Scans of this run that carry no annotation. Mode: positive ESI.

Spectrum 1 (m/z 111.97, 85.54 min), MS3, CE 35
# ProductMz | relative abundance
68.832 | 100
69.452 | 7
84.034 | 44

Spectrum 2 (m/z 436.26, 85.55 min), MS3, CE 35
# ProductMz | relative abundance
182.121 | 6
282.448 | 3
312.981 | 3
393.164 | 100
418.480 | 7

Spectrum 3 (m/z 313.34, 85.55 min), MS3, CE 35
# ProductMz | relative abundance
93.123 | 36
108.438 | 12
109.068 | 29
111.006 | 46
113.045 | 11
123.223 | 32
201.129 | 12
239.212 | 32
257.335 | 100

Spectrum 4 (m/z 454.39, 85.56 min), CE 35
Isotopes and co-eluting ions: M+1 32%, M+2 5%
# ProductMz | relative abundance
157.022 | 3
181.095 | 4
195.151 | 4
213.150 | 3
227.000 | 6
255.183 | 7
269.129 | 9
275.305 | 14
283.196 | 12
297.280 | 10
311.261 | 8
313.328 | 42
325.253 | 14
339.312 | 8
353.108 | 3
393.303 | 4
395.318 | 21
436.259 | 100

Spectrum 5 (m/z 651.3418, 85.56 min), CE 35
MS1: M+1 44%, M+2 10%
# ProductMz | relative abundance
326.198 | 100

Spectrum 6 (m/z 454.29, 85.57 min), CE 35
# ProductMz | relative abundance
157.072 | 5
205.098 | 4
213.178 | 2
223.185 | 3
227.032 | 5
241.177 | 9
255.047 | 11
269.042 | 10
275.289 | 10
283.236 | 9
297.165 | 13
311.258 | 11
313.390 | 33
325.346 | 8
339.262 | 9
393.260 | 6
395.346 | 16
436.304 | 100

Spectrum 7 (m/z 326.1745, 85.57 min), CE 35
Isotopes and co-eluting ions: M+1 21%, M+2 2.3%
# ProductMz | relative abundance
97.971 | 12
135.028 | 6
161.969 | 6
165.060 | 26
166.137 | 19
198.179 | 11
204.210 | 13
205.137 | 16
214.021 | 8
227.148 | 46
228.117 | 66
229.111 | 6
230.100 | 6
255.076 | 31
256.176 | 100
258.290 | 6
299.162 | 6
309.159 | 19

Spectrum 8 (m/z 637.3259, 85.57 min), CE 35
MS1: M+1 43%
# ProductMz | relative abundance
227.123 | 15
312.218 | 100
326.223 | 87
398.477 | 2
619.329 | 2

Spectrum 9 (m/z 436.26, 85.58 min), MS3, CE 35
# ProductMz | relative abundance
219.957 | 4
282.219 | 4
338.629 | 3
393.079 | 100
393.691 | 8

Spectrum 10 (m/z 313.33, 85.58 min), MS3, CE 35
# ProductMz | relative abundance
108.913 | 26
122.613 | 12
221.222 | 15
239.180 | 16
257.278 | 100
295.361 | 17

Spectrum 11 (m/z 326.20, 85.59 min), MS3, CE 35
# ProductMz | relative abundance
98.004 | 10
130.807 | 3
133.008 | 3
135.026 | 5
161.048 | 13
165.100 | 32
185.088 | 3
187.002 | 4
196.979 | 7
199.133 | 3
204.154 | 16
213.159 | 9
225.115 | 6
227.181 | 98
229.099 | 14
237.100 | 8
255.151 | 100
257.151 | 5

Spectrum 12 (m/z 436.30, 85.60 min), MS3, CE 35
# ProductMz | relative abundance
155.056 | 5
282.564 | 7
319.571 | 3
347.135 | 10
393.245 | 100
418.541 | 17
421.157 | 7

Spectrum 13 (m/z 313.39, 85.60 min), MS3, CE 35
# ProductMz | relative abundance
91.115 | 11
96.947 | 18
109.106 | 8
124.976 | 14
137.017 | 6
151.214 | 6
159.085 | 20
186.128 | 11
238.840 | 38
257.020 | 100
257.659 | 12
295.060 | 11

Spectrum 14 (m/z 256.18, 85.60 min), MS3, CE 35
# ProductMz | relative abundance
134.081 | 2
135.027 | 4
170.098 | 8
173.981 | 2
190.100 | 4
197.502 | 6
198.183 | 16
199.071 | 4
200.177 | 14
202.081 | 6
208.075 | 27
211.201 | 3
214.040 | 15
223.082 | 4
225.970 | 13
228.048 | 100
238.145 | 67
241.024 | 3

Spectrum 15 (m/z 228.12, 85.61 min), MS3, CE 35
# ProductMz | relative abundance
136.215 | 8
169.072 | 4
170.171 | 30
185.518 | 8
186.176 | 27
187.019 | 2
198.010 | 100
200.149 | 18
213.093 | 3

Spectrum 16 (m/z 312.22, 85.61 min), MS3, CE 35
# ProductMz | relative abundance
111.723 | 6
164.150 | 12
227.102 | 100

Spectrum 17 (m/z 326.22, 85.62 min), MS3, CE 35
# ProductMz | relative abundance
97.898 | 10
105.305 | 5
131.243 | 8
160.943 | 11
165.133 | 16
169.115 | 3
175.057 | 3
176.279 | 4
187.051 | 9
197.202 | 8
199.131 | 4
204.159 | 34
211.022 | 13
213.083 | 12
227.162 | 100
237.125 | 25
255.089 | 64
257.312 | 11

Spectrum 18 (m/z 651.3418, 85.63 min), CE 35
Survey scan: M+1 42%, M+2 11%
# ProductMz | relative abundance
326.143 | 100

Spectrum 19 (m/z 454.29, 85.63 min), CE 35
# ProductMz | relative abundance
156.951 | 5
163.191 | 4
177.053 | 5
191.086 | 3
227.162 | 5
241.107 | 7
255.098 | 10
269.091 | 11
283.127 | 14
293.302 | 25
297.210 | 14
311.126 | 16
313.253 | 49
325.259 | 9
339.244 | 10
393.278 | 4
395.280 | 24
436.297 | 100

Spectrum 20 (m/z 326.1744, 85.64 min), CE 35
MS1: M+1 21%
# ProductMz | relative abundance
97.940 | 13
161.098 | 11
162.030 | 5
164.976 | 34
166.009 | 20
188.108 | 6
197.093 | 6
198.228 | 7
200.095 | 5
205.145 | 18
214.245 | 9
227.103 | 57
228.080 | 100
238.078 | 9
255.127 | 55
256.103 | 96
258.235 | 7
309.217 | 20

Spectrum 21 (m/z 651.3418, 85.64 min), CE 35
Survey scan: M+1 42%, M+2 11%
# ProductMz | relative abundance
326.161 | 100
327.286 | 80
634.136 | 2

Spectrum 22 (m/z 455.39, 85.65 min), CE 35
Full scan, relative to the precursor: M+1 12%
# ProductMz | relative abundance
156.986 | 16
181.184 | 13
205.010 | 13
213.071 | 20
241.089 | 14
255.114 | 25
269.091 | 29
275.273 | 44
283.160 | 30
293.277 | 53
297.096 | 31
298.174 | 16
311.148 | 38
314.361 | 24
325.239 | 31
339.295 | 23
395.295 | 52
437.187 | 100

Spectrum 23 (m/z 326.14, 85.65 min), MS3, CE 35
# ProductMz | relative abundance
97.958 | 15
134.966 | 5
160.911 | 9
165.071 | 22
173.210 | 3
187.131 | 4
197.193 | 9
199.052 | 2
204.160 | 35
213.151 | 7
225.068 | 4
227.124 | 100
229.214 | 10
237.145 | 5
243.353 | 2
255.168 | 100
257.166 | 3
284.228 | 5

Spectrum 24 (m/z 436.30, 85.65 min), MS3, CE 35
# ProductMz | relative abundance
282.418 | 6
353.280 | 7
393.273 | 100

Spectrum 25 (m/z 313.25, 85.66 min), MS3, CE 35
# ProductMz | relative abundance
90.888 | 40
97.046 | 8
116.922 | 54
124.938 | 33
136.792 | 62
145.089 | 66
221.221 | 77
239.294 | 100
257.402 | 42

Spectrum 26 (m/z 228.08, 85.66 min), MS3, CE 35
# ProductMz | relative abundance
135.073 | 5
135.982 | 4
150.163 | 12
169.506 | 4
170.115 | 29
180.089 | 4
185.996 | 51
186.900 | 3
197.116 | 14
198.131 | 100
199.924 | 29
213.173 | 4

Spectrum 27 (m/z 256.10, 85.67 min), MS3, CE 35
# ProductMz | relative abundance
136.021 | 4
149.812 | 10
169.239 | 3
172.090 | 4
174.142 | 2
185.492 | 6
190.212 | 4
198.082 | 31
200.139 | 12
208.030 | 31
212.065 | 9
213.105 | 7
213.926 | 21
226.053 | 36
227.166 | 8
228.106 | 100
238.015 | 88
238.629 | 4

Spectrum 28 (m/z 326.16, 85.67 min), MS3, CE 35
# ProductMz | relative abundance
98.155 | 3
114.253 | 2
125.946 | 7
161.182 | 26
165.132 | 40
172.991 | 4
175.176 | 6
197.200 | 11
203.935 | 10
211.196 | 4
213.287 | 14
227.144 | 100
229.176 | 13
237.109 | 17
255.137 | 94
257.372 | 5

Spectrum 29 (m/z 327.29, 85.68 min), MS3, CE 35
# ProductMz | relative abundance
98.226 | 14
165.218 | 30
165.944 | 12
198.012 | 11
201.327 | 9
204.125 | 14
205.240 | 37
213.187 | 17
227.364 | 29
228.176 | 100
230.200 | 30
255.428 | 38
256.252 | 92
258.187 | 46
296.219 | 3

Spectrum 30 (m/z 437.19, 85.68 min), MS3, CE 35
# ProductMz | relative abundance
164.946 | 4
269.308 | 17
393.265 | 18
394.111 | 100
419.318 | 7
422.704 | 15

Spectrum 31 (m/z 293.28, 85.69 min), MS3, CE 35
# ProductMz | relative abundance
95.265 | 10
96.979 | 11
123.175 | 4
125.181 | 17
135.053 | 4
148.987 | 15
155.023 | 5
163.221 | 9
170.902 | 28
191.072 | 11
275.145 | 100

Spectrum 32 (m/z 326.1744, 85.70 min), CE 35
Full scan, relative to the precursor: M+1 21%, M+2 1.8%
# ProductMz | relative abundance
97.924 | 13
130.944 | 5
162.076 | 6
165.091 | 20
166.008 | 18
198.107 | 6
202.999 | 6
204.146 | 9
205.146 | 21
213.191 | 7
214.136 | 7
227.100 | 53
228.149 | 100
230.217 | 9
238.133 | 14
255.033 | 44
256.095 | 100
309.220 | 20

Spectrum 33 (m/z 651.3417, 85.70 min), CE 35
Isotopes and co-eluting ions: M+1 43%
# ProductMz | relative abundance
226.946 | 4
326.189 | 100
327.285 | 91
633.345 | 3
634.243 | 3
635.314 | 4

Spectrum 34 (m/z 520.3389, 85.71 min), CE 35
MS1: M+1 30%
# ProductMz | relative abundance
184.092 | 82
502.451 | 100

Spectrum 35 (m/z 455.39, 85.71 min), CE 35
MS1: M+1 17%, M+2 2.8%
# ProductMz | relative abundance
156.936 | 15
163.115 | 13
209.239 | 14
241.146 | 25
255.177 | 21
269.138 | 40
275.256 | 46
283.109 | 36
293.272 | 75
297.296 | 52
311.237 | 53
313.260 | 13
314.302 | 28
325.204 | 41
339.290 | 26
395.246 | 100
436.231 | 30
437.285 | 82

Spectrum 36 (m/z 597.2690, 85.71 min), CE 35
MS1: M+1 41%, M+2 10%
# ProductMz | relative abundance
402.197 | 8
429.351 | 2
520.274 | 3
523.331 | 4
524.453 | 3
537.388 | 7
538.374 | 2
548.331 | 3
562.310 | 6
565.309 | 47
566.330 | 3
567.347 | 4
568.333 | 4
579.348 | 64
580.335 | 11
582.367 | 100
583.434 | 15

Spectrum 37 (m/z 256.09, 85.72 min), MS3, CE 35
# ProductMz | relative abundance
135.123 | 4
168.938 | 3
170.051 | 10
173.920 | 3
180.109 | 12
183.831 | 3
187.086 | 3
198.223 | 10
199.965 | 9
208.020 | 29
212.005 | 12
213.140 | 9
214.196 | 13
223.066 | 4
226.215 | 24
227.163 | 15
228.177 | 100
238.082 | 69

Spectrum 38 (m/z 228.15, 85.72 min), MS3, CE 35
# ProductMz | relative abundance
169.032 | 6
170.095 | 32
173.952 | 3
186.160 | 22
187.153 | 6
198.077 | 100
199.191 | 2
200.132 | 10

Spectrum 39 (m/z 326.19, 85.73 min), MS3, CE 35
# ProductMz | relative abundance
98.017 | 14
124.029 | 8
131.168 | 9
132.905 | 3
134.952 | 4
140.107 | 6
160.924 | 15
164.920 | 29
198.653 | 4
204.184 | 31
211.048 | 7
227.146 | 83
229.288 | 16
238.934 | 5
255.155 | 100
257.260 | 10
284.247 | 11
296.242 | 7

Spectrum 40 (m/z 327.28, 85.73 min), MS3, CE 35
# ProductMz | relative abundance
125.289 | 12
133.128 | 17
160.954 | 28
162.017 | 20
165.045 | 24
180.125 | 18
197.037 | 20
203.910 | 35
204.982 | 31
225.917 | 11
227.210 | 100
228.147 | 47
238.065 | 11
239.531 | 15
253.944 | 11
255.214 | 94
256.141 | 70
257.059 | 15

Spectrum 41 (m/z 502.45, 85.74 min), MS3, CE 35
# ProductMz | relative abundance
263.342 | 2
443.367 | 100
460.313 | 2

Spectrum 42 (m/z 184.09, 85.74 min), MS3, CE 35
# ProductMz | relative abundance
59.888 | 9
70.972 | 5
85.976 | 100
124.945 | 36
166.107 | 10

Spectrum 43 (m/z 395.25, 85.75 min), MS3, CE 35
# ProductMz | relative abundance
138.941 | 5
153.157 | 13
157.271 | 9
223.113 | 23
227.141 | 13
241.050 | 11
255.028 | 9
269.159 | 17
275.788 | 37
283.077 | 13
293.230 | 100
297.087 | 37
311.104 | 24
325.200 | 84
339.340 | 61
387.083 | 5

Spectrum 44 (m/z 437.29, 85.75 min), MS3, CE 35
# ProductMz | relative abundance
283.596 | 5
392.923 | 30
394.111 | 100
420.200 | 5

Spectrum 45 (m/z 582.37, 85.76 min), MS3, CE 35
# ProductMz | relative abundance
481.411 | 5
509.300 | 14
523.367 | 12
553.391 | 2
554.391 | 3
567.362 | 100
568.404 | 15

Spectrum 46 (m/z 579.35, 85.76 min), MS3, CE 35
# ProductMz | relative abundance
384.164 | 2
397.266 | 7
492.338 | 3
505.296 | 10
519.415 | 3
536.407 | 5
537.380 | 100
547.383 | 8
548.349 | 4
551.496 | 15
561.177 | 3
562.250 | 5
564.394 | 44
565.394 | 4

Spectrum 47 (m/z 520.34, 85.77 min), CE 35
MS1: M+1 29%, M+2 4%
# ProductMz | relative abundance
184.046 | 63
502.444 | 100

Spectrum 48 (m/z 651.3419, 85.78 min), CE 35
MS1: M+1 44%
# ProductMz | relative abundance
255.096 | 2
256.091 | 4
326.179 | 100
327.262 | 93
620.247 | 2
633.897 | 2

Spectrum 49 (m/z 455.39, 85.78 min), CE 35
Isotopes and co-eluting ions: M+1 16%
# ProductMz | relative abundance
156.912 | 15
181.126 | 17
194.946 | 13
241.127 | 36
255.216 | 25
269.126 | 38
275.315 | 37
283.179 | 44
293.298 | 75
297.157 | 30
298.178 | 14
311.210 | 54
314.339 | 44
325.277 | 35
339.238 | 31
395.260 | 100
396.340 | 23
437.142 | 89

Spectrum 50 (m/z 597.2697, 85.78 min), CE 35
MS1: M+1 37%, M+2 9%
# ProductMz | relative abundance
402.360 | 7
429.405 | 2
510.358 | 2
523.422 | 4
524.441 | 2
537.477 | 4
562.359 | 4
565.357 | 41
566.383 | 2
567.458 | 4
568.472 | 3
579.344 | 63
580.310 | 12
582.317 | 100
583.384 | 17

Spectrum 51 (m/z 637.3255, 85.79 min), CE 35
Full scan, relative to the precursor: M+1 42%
# ProductMz | relative abundance
227.032 | 10
312.190 | 100
326.147 | 79
618.334 | 2
619.297 | 4
622.144 | 2

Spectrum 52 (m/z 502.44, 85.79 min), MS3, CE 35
# ProductMz | relative abundance
307.330 | 3
443.391 | 100

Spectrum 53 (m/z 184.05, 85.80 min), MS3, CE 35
# ProductMz | relative abundance
60.048 | 7
71.070 | 4
85.948 | 100
124.980 | 61
166.234 | 4

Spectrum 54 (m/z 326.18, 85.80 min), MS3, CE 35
# ProductMz | relative abundance
97.913 | 6
120.869 | 2
131.062 | 8
165.228 | 13
174.905 | 3
177.910 | 2
183.221 | 2
197.020 | 5
201.056 | 3
204.208 | 17
211.177 | 3
213.240 | 4
227.164 | 100
229.335 | 5
237.021 | 20
239.196 | 4
255.206 | 47
298.323 | 4

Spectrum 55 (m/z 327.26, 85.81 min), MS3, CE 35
# ProductMz | relative abundance
150.203 | 10
160.935 | 3
161.918 | 6
164.865 | 15
166.067 | 12
168.953 | 4
179.105 | 7
186.059 | 7
204.198 | 18
205.215 | 10
226.541 | 5
228.269 | 33
236.491 | 8
246.237 | 10
255.467 | 54
256.153 | 100
258.453 | 7
305.660 | 10

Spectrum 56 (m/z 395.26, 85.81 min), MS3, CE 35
# ProductMz | relative abundance
212.557 | 19
255.391 | 100
265.048 | 48
275.252 | 89
276.026 | 39
283.213 | 41
293.437 | 62
297.375 | 42
311.210 | 19
324.916 | 21

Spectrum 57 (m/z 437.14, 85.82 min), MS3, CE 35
# ProductMz | relative abundance
283.444 | 19
352.137 | 17
394.162 | 100
419.310 | 5

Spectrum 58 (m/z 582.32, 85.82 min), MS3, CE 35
# ProductMz | relative abundance
481.443 | 3
509.322 | 12
510.482 | 3
523.328 | 13
554.336 | 3
567.369 | 100
568.410 | 18

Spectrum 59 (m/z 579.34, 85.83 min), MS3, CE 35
# ProductMz | relative abundance
384.218 | 5
397.295 | 7
477.290 | 3
505.330 | 8
519.290 | 5
537.423 | 100
547.366 | 16
548.524 | 5
551.383 | 14
561.626 | 2
562.472 | 5
564.316 | 41
565.471 | 2

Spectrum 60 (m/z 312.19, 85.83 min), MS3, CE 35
# ProductMz | relative abundance
112.136 | 24
160.922 | 6
197.117 | 10
226.966 | 100
227.569 | 13

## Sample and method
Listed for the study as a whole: food metagenome, blank sample
Acquired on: LTQ-FT (Thermo Fisher Scientific)
This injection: organism: food metagenome; food: Pork sausage Vienna
Title: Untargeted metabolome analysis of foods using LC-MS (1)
